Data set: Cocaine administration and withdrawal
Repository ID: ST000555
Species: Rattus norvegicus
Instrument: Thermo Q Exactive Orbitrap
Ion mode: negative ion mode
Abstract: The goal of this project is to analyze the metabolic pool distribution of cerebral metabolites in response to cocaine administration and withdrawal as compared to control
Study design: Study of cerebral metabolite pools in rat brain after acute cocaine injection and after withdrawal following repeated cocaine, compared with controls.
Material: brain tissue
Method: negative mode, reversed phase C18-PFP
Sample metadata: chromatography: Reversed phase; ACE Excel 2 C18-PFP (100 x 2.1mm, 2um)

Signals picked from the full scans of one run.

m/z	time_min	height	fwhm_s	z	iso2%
336.7	5.24	6.5e3	3	-	-
181.1	5.24	6.0e3	10	-	-
294.3	5.25	3.0e4	3	-	-
328.1	5.25	2.4e4	2	-	-
999.7	5.25	2.3e4	2	-	-
645.9	5.25	2.3e4	7	-	-
903.4	5.25	2.2e4	2	-	-
317.4	5.25	2.0e4	2	-	-
310.2	5.25	1.9e4	1	-	-
121.0	5.25	1.5e4	6	-	-
784.7	5.25	1.2e4	3	-	-
821.5	5.25	9.8e3	1	-	-
219.3	5.25	9.8e3	10	-	-
762.7	5.25	9.6e3	4	-	-
720.7	5.25	9.5e3	4	-	-
654.3	5.25	9.3e3	4	-	-
221.3	5.25	9.3e3	3	-	-
824.4	5.25	7.6e3	6	-	-
628.4	5.25	7.6e3	5	-	-
467.7	5.25	7.5e3	2	-	-
370.2	5.25	7.4e3	3	-	-
599.3	5.25	6.1e3	4	-	-
793.4	5.25	5.8e3	3	-	-
386.1	5.26	2.8e4	1	-	-
897.3	5.26	1.9e4	3	-	-
473.3	5.26	1.8e4	4	-	-
957.9	5.26	1.8e4	3	-	-
864.0	5.26	1.6e4	3	-	-
173.1	5.26	1.4e4	3	-	-
347.3	5.26	1.4e4	8	-	-
623.4	5.26	1.4e4	2	-	-
978.7	5.26	1.2e4	6	-	-
472.3	5.26	1.1e4	3	-	-
968.2	5.26	9.0e3	2	-	-
867.2	5.26	6.1e3	2	-	-
890.2	5.26	4.4e4	7	1	-
630.6	5.26	4.2e4	4	-	-
359.3	5.26	3.2e4	1	-	-
810.5	5.26	2.7e4	2	1	-
552.1	5.26	2.6e4	1	-	-
832.5	5.26	2.3e4	3	1	-
620.7	5.26	1.9e4	1	-	-
857.3	5.26	1.7e4	4	-	-
396.1	5.26	1.6e4	3	-	-
928.4	5.26	1.6e4	1	-	-
89.0	5.26	1.6e4	16	-	-
901.5	5.26	1.3e4	2	-	-
429.4	5.26	1.3e4	3	-	-
954.4	5.26	1.1e4	2	-	-
365.9	5.26	1.1e4	1	-	-
871.4	5.26	9.7e3	3	-	-
864.7	5.26	8.1e3	3	-	-
143.1	5.26	8.1e3	3	-	-
488.0	5.26	6.2e3	3	-	-
884.6	5.26	5.8e3	3	-	-
526.7	5.27	4.0e4	4	-	-
321.9	5.27	3.0e4	1	-	-
902.3	5.27	2.9e4	3	-	-
395.2	5.27	2.7e4	3	-	-
184.1	5.27	2.2e4	2	-	-
323.3	5.27	2.2e4	3	-	-
414.5	5.27	1.7e4	1	-	-
402.0	5.27	1.7e4	2	-	-
93.0	5.27	1.4e4	7	-	-
371.2	5.27	1.4e4	2	-	-
512.3	5.27	1.3e4	1	-	-
726.6	5.27	1.2e4	2	-	-
609.4	5.27	1.2e4	2	-	-
314.3	5.27	1.0e4	2	-	-
183.2	5.27	9.3e3	3	-	-
536.6	5.27	9.2e3	4	-	-
335.4	5.27	9.1e3	3	-	-
459.4	5.27	8.2e3	10	-	-
373.0	5.28	4.0e4	3	-	-
904.2	5.28	3.1e4	3	-	-
831.5	5.28	2.0e4	6	-	-
394.6	5.28	1.9e4	3	-	-
898.3	5.28	1.4e4	2	-	-
859.5	5.28	1.2e4	2	-	-
615.0	5.28	1.1e4	2	-	-
744.4	5.28	8.6e3	2	-	-
499.4	5.28	8.5e3	2	-	-
410.3	5.28	8.2e3	1	-	-
391.4	5.28	6.0e3	1	-	-
773.6	5.28	5.6e3	3	-	-
152.1	5.28	5.4e3	5	-	-
503.3	5.28	5.2e4	2	-	-
264.3	5.28	4.1e4	2	-	-
502.4	5.28	4.0e4	2	-	-
606.8	5.28	2.9e4	5	1	-
960.1	5.28	2.6e4	1	-	-
490.2	5.28	2.1e4	1	-	-
431.4	5.28	1.5e4	3	-	-
95.0	5.28	1.1e4	2	-	-
701.2	5.28	9.7e3	4	-	-
717.5	5.28	8.9e3	2	-	-
421.4	5.29	4.1e4	3	1	-
372.5	5.29	2.8e4	3	-	-
951.2	5.29	2.6e4	7	-	-
284.3	5.29	2.3e4	2	-	-
906.2	5.29	1.8e4	1	-	-
375.2	5.29	1.7e4	3	-	-
318.4	5.29	5.6e3	3	-	-
353.3	5.29	4.9e4	4	-	-
257.3	5.29	3.7e4	3	1	-
446.5	5.29	3.0e4	3	-	-
658.6	5.29	2.6e4	2	-	-
698.7	5.29	2.5e4	2	-	-
374.5	5.29	1.8e4	2	-	-
351.4	5.29	1.4e4	4	-	-
610.3	5.30	3.3e4	2	-	-
926.6	5.30	2.9e4	3	-	-
427.4	5.30	2.5e4	2	-	-
309.3	5.30	2.2e4	6	-	-
115.0	5.31	3.9e4	4	-	-
361.2	5.31	3.7e4	2	-	-
924.5	5.31	3.1e4	3	-	-
949.3	5.31	2.6e4	2	-	-
510.6	5.31	2.5e4	1	-	-
349.3	5.31	2.3e4	2	-	-
658.0	5.32	3.9e4	2	-	-
574.4	5.32	2.2e4	3	-	-
850.3	5.33	2.3e4	3	-	-
408.8	5.33	2.3e4	3	-	-
213.2	5.35	4.8e4	3	-	-
922.2	5.35	3.9e4	3	-	-
543.6	5.35	3.6e4	3	-	-
185.1	5.35	2.2e4	4	-	-
623.7	5.36	3.6e4	2	-	-
899.4	5.36	3.1e4	3	-	-
726.7	5.37	2.9e4	3	-	-
397.3	5.37	2.8e4	3	-	-
298.3	5.38	5.1e4	2	-	-
421.5	5.38	4.3e4	2	-	-
363.4	5.38	3.6e4	2	-	-
813.4	5.38	3.1e4	3	-	-
964.6	5.38	2.9e4	2	-	-
91.0	5.38	2.4e4	2	-	-
671.4	5.38	2.1e4	3	-	-
878.5	5.38	4.2e4	2	-	-
312.1	5.38	3.3e4	2	-	-
626.3	5.38	3.1e4	3	-	-
574.2	5.39	3.8e4	4	-	-
915.7	5.39	2.0e4	2	-	-
849.5	5.40	3.4e4	3	-	-
850.4	5.40	3.5e4	4	-	-
714.4	5.40	1.9e4	2	-	-
526.3	5.40	1.8e4	2	-	-
89.0	5.42	3.9e4	4	-	-
862.3	5.42	3.5e4	3	-	-
184.1	5.42	3.1e4	3	-	-
311.4	5.44	4.6e4	4	-	-
448.3	5.45	4.1e4	3	-	-
479.6	5.46	4.6e4	3	-	-
891.4	5.46	4.2e4	3	-	-
373.2	5.46	2.9e4	2	-	-
805.5	5.46	4.3e4	3	-	-
628.3	5.46	2.8e4	4	-	-
409.5	5.46	2.2e4	4	-	-
424.5	5.48	3.7e4	2	-	-
686.3	5.48	3.3e4	4	-	-
949.5	5.48	4.9e4	2	-	-
247.2	5.48	2.9e4	2	-	-
199.2	5.48	2.9e4	2	-	-
343.4	5.48	2.5e4	3	-	-
862.1	5.49	5.2e4	2	-	-
628.6	5.49	3.9e4	3	-	-
726.7	5.49	3.0e4	2	-	-
512.4	5.49	2.1e4	2	-	-
407.2	5.49	2.0e4	2	-	-
666.0	5.49	1.8e4	4	-	-
323.3	5.49	1.5e4	2	-	-
173.0	5.49	1.5e4	2	-	-
391.2	5.49	1.4e4	5	-	-
636.0	5.49	1.2e4	1	-	-
299.3	5.50	5.1e4	2	-	-
899.3	5.50	3.3e4	1	-	-
689.8	5.50	3.2e4	2	-	-
683.4	5.50	2.7e4	3	-	-
789.5	5.50	2.5e4	3	-	-
417.3	5.50	2.1e4	2	-	-
632.8	5.50	1.5e4	2	-	-
149.2	5.50	7.1e3	3	-	-
674.7	5.50	1.8e4	4	-	-
427.3	5.50	8.7e3	4	-	-
974.1	5.50	7.8e3	3	-	-
339.4	5.51	5.2e4	3	-	-
552.3	5.51	5.1e4	1	-	-
588.9	5.51	4.6e4	2	-	-
381.5	5.51	3.4e4	3	-	-
267.3	5.51	3.0e4	2	-	-
790.5	5.51	2.9e4	2	-	-
980.3	5.51	2.8e4	2	-	-
534.2	5.51	2.7e4	5	-	-
447.4	5.51	2.4e4	4	-	-
781.7	5.51	2.0e4	2	-	-
634.7	5.51	2.0e4	3	-	-
946.1	5.51	1.7e4	2	-	-
418.4	5.51	1.6e4	2	-	-
221.2	5.51	1.6e4	2	-	-
699.6	5.51	1.3e4	2	-	-
384.4	5.51	1.2e4	3	-	-
951.4	5.51	1.2e4	4	-	-
945.3	5.51	1.2e4	3	-	-
439.4	5.51	1.2e4	3	-	-
515.9	5.51	8.3e3	2	-	-
105.0	5.51	6.7e3	3	-	-
895.1	5.51	4.9e4	4	-	-
355.1	5.51	1.7e4	2	-	-
940.0	5.51	1.6e4	3	-	-
716.4	5.51	1.5e4	2	-	-
519.4	5.51	1.5e4	2	-	-
913.5	5.51	1.5e4	3	-	-
510.4	5.51	1.4e4	3	-	-
523.3	5.51	1.3e4	3	-	-
547.3	5.51	1.2e4	2	-	-
457.6	5.51	9.3e3	3	-	-
926.0	5.51	7.8e3	3	-	-
179.2	5.51	6.3e3	2	-	-
517.5	5.52	4.0e4	6	-	-
927.2	5.52	4.0e4	3	-	-
533.8	5.52	3.7e4	3	-	-
810.6	5.52	3.6e4	6	1	-
537.9	5.52	3.4e4	3	-	-
237.2	5.52	3.3e4	1	-	-
911.4	5.52	2.9e4	3	-	-
380.3	5.52	2.6e4	2	-	-
789.7	5.52	2.4e4	3	-	-
892.6	5.52	2.3e4	3	-	-
532.6	5.52	1.5e4	3	-	-
423.4	5.52	1.5e4	3	-	-
185.1	5.52	1.5e4	3	-	-
932.8	5.52	1.2e4	2	-	-
397.5	5.52	1.2e4	3	-	-
494.3	5.52	8.7e3	2	-	-
675.4	5.52	8.4e3	2	-	-
175.1	5.52	8.0e3	4	-	-
787.8	5.52	6.2e3	3	-	-
860.4	5.53	5.2e4	3	-	-
349.3	5.53	4.9e4	2	1	-
382.1	5.53	4.3e4	2	-	-
869.3	5.53	3.3e4	2	-	-
383.2	5.53	2.4e4	3	-	-
372.4	5.53	2.4e4	2	-	-
884.4	5.53	1.9e4	2	-	-
368.4	5.53	1.8e4	3	-	-
265.3	5.53	1.5e4	2	-	-
495.4	5.53	1.4e4	4	-	-
511.4	5.53	1.3e4	3	-	-
938.9	5.53	1.3e4	3	-	-
566.2	5.53	1.2e4	2	-	-
521.5	5.53	1.1e4	3	-	-
907.2	5.53	1.0e4	4	-	-
338.4	5.53	1.0e4	4	-	-
987.4	5.53	8.8e3	4	-	-
918.2	5.53	8.7e3	3	-	-
161.0	5.53	7.6e3	3	-	-
895.9	5.54	3.1e4	3	-	-
650.9	5.54	2.8e4	4	-	-
868.9	5.54	2.3e4	4	-	-
460.6	5.54	1.9e4	5	-	-
183.1	5.54	1.4e4	3	-	-
419.3	5.54	1.2e4	2	-	-
313.4	5.54	8.5e3	2	-	-
375.3	5.54	6.0e3	3	-	-
871.5	5.54	4.6e4	5	-	-
617.2	5.54	3.5e4	1	1	-
393.0	5.54	2.8e4	1	-	-
891.1	5.54	2.4e4	3	-	-
730.1	5.54	1.8e4	1	-	-
929.4	5.54	1.7e4	2	-	-
893.5	5.54	1.2e4	1	-	-
882.6	5.54	1.0e4	3	-	-
121.0	5.54	9.9e3	3	-	-
832.6	5.55	4.4e4	4	-	-
591.5	5.55	3.1e4	5	-	-
943.4	5.55	2.4e4	3	-	-
464.3	5.55	1.9e4	2	-	-
958.7	5.55	1.8e4	1	-	-
942.5	5.55	1.7e4	4	-	-
241.4	5.55	1.5e4	4	-	-
946.8	5.55	1.1e4	2	-	-
823.4	5.55	1.1e4	3	-	-
595.3	5.55	1.0e4	4	-	-
971.9	5.55	9.5e3	4	-	-
239.1	5.55	7.9e3	4	-	-
287.3	5.55	6.9e3	1	-	-
187.1	5.55	6.1e3	4	-	-
506.5	5.55	5.5e3	3	-	-
583.8	5.55	4.2e4	1	-	-
599.4	5.55	3.7e4	2	-	-
630.7	5.55	2.0e4	3	-	-
558.3	5.55	1.4e4	3	-	-
439.4	5.55	1.3e4	1	-	-
348.4	5.55	1.1e4	2	-	-
920.2	5.55	8.6e3	3	-	-
509.3	5.55	7.1e3	3	-	-
394.4	5.56	4.8e4	1	-	-
592.1	5.56	4.4e4	2	1	-
897.3	5.56	4.2e4	4	1	-
978.3	5.56	4.0e4	1	-	-
410.4	5.56	2.2e4	1	-	-
700.6	5.56	1.6e4	3	-	-
761.7	5.56	1.4e4	4	-	-
912.2	5.56	1.4e4	4	-	-
93.0	5.56	1.2e4	4	-	-
85.0	5.56	5.4e3	3	-	-
578.1	5.57	4.3e4	3	-	-
415.0	5.57	3.6e4	2	-	-
343.2	5.57	3.4e4	2	-	-
774.3	5.57	3.0e4	1	-	-
651.6	5.57	2.3e4	2	-	-
914.9	5.57	2.2e4	2	-	-
213.3	5.57	2.2e4	4	-	-
818.7	5.57	2.1e4	2	-	-
199.1	5.57	2.0e4	2	-	-
627.3	5.57	1.9e4	2	-	-
852.0	5.57	1.8e4	3	-	-
575.3	5.57	1.7e4	2	-	-
669.5	5.57	1.5e4	2	-	-
891.6	5.57	1.3e4	1	-	-
411.3	5.57	1.2e4	2	-	-
243.4	5.57	1.1e4	1	-	-
374.6	5.57	9.2e3	1	-	-
479.5	5.57	4.9e4	2	-	-
612.6	5.57	4.4e4	2	-	-
758.8	5.57	3.4e4	2	-	-
225.3	5.57	3.3e4	2	-	-
660.2	5.57	3.3e4	3	-	-
480.4	5.57	2.6e4	4	-	-
402.4	5.57	2.5e4	2	-	-
835.6	5.57	2.3e4	5	-	-
642.6	5.57	2.3e4	4	-	-
518.5	5.57	1.6e4	2	-	-
733.5	5.57	1.4e4	1	-	-
693.3	5.57	1.0e4	3	-	-
859.5	5.58	3.7e4	6	-	-
404.4	5.58	3.0e4	2	-	-
913.2	5.58	3.0e4	2	1	-
416.3	5.58	3.0e4	4	-	-
708.2	5.58	1.7e4	5	-	-
945.7	5.58	1.4e4	1	-	-
719.7	5.59	3.9e4	2	-	-
864.1	5.59	3.1e4	2	-	-
579.9	5.59	2.9e4	3	-	-
623.3	5.59	2.1e4	3	-	-
563.3	5.59	4.1e4	2	-	-
633.6	5.59	4.0e4	3	-	-
325.3	5.59	3.7e4	4	-	-
714.4	5.59	3.6e4	3	1	-
671.7	5.59	3.6e4	4	-	-
687.2	5.59	3.5e4	3	-	-
393.3	5.59	3.3e4	3	-	-
490.5	5.59	2.2e4	3	-	-
89.1	5.59	2.0e4	6	-	-
101.1	5.59	1.9e4	4	-	-
880.4	5.59	1.6e4	4	-	-
322.4	5.60	4.8e4	2	-	-
798.4	5.60	4.4e4	2	-	-
894.6	5.60	4.3e4	5	-	-
721.7	5.60	4.1e4	2	-	-
751.4	5.60	4.0e4	2	-	-
91.1	5.60	3.2e4	3	-	-
383.5	5.60	2.8e4	3	-	-
730.1	5.60	2.7e4	4	-	-
179.1	5.60	2.5e4	3	-	-
944.3	5.60	2.3e4	4	-	-
791.5	5.60	2.0e4	2	-	-
511.4	5.60	2.0e4	4	-	-
528.9	5.60	1.9e4	4	-	-
555.5	5.60	1.8e4	6	-	-
917.4	5.61	4.8e4	3	-	-
526.4	5.61	4.0e4	2	-	-
371.2	5.61	3.7e4	4	-	-
405.1	5.61	3.6e4	2	-	-
269.2	5.61	3.2e4	2	-	-
760.9	5.61	3.2e4	4	-	-
762.6	5.61	3.0e4	4	-	-
916.5	5.61	2.6e4	6	-	-
523.3	5.61	2.2e4	3	-	-
406.4	5.61	2.2e4	2	-	-
143.2	5.61	2.1e4	2	-	-
536.9	5.61	2.1e4	4	-	-
341.4	5.61	1.6e4	2	-	-
221.0	5.61	1.4e4	3	-	-
780.6	5.61	1.1e4	3	-	-
354.6	5.61	4.9e4	4	-	-
878.3	5.61	3.5e4	2	-	-
870.2	5.61	3.1e4	2	-	-
481.3	5.61	2.5e4	3	-	-
666.9	5.61	2.2e4	4	-	-
821.6	5.61	2.2e4	5	1	-
387.5	5.61	1.7e4	2	-	-
493.5	5.61	1.2e4	6	-	-
731.5	5.62	4.3e4	4	-	-
323.3	5.62	3.1e4	5	-	-
474.3	5.62	1.9e4	4	-	-
401.0	5.62	1.6e4	1	-	-
548.1	5.62	1.2e4	2	-	-
385.0	5.62	1.0e4	2	-	-
